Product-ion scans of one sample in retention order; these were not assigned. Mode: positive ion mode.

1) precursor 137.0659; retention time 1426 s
质荷比	相对强度
59.028	608
80.931	759
95.086	999

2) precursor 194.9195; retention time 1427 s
质荷比	相对强度
76.055	51
88.864	55
107.086	52
135.081	118
138.066	67
151.948	48
156.814	48
161.927	50
163.040	115
163.061	63
163.076	63
164.909	92
177.092	71
181.072	131
194.920	999

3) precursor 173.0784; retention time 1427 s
质荷比	相对强度
116.966	50
130.982	82
144.998	107
156.998	62
159.013	999
173.079	497

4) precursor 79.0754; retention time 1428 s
质荷比	相对强度
61.011	335
62.019	84
62.990	37
63.998	999

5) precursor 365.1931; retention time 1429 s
质荷比	相对强度
75.943	27
90.977	42
126.053	41
152.884	33
183.006	53
185.043	73
203.052	153
240.233	38
300.198	38
307.272	62
309.132	36
316.910	33
365.194	999

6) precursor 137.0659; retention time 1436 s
质荷比	相对强度
78.943	727
95.086	999
110.035	889
116.059	907
129.851	810

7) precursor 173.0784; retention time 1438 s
质荷比	相对强度
116.966	61
130.982	90
144.998	118
156.998	55
159.013	999
173.079	465

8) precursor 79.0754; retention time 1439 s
质荷比	相对强度
61.011	330
62.019	84
62.990	34
63.998	999

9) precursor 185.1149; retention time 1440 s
质荷比	相对强度
71.008	44
71.972	46
82.072	44
120.112	38
139.042	59
143.085	51
157.101	100
162.199	45
185.115	999

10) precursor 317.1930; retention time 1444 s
质荷比	相对强度
62.982	11
96.119	6
103.856	7
107.905	7
114.084	7
135.003	9
151.036	6
208.167	20
310.308	7
317.193	999

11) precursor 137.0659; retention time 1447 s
质荷比	相对强度
66.042	864
73.059	794
81.070	843
95.086	999

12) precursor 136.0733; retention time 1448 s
质荷比	相对强度
92.091	255
136.076	999

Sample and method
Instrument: Q Exactive HF
Run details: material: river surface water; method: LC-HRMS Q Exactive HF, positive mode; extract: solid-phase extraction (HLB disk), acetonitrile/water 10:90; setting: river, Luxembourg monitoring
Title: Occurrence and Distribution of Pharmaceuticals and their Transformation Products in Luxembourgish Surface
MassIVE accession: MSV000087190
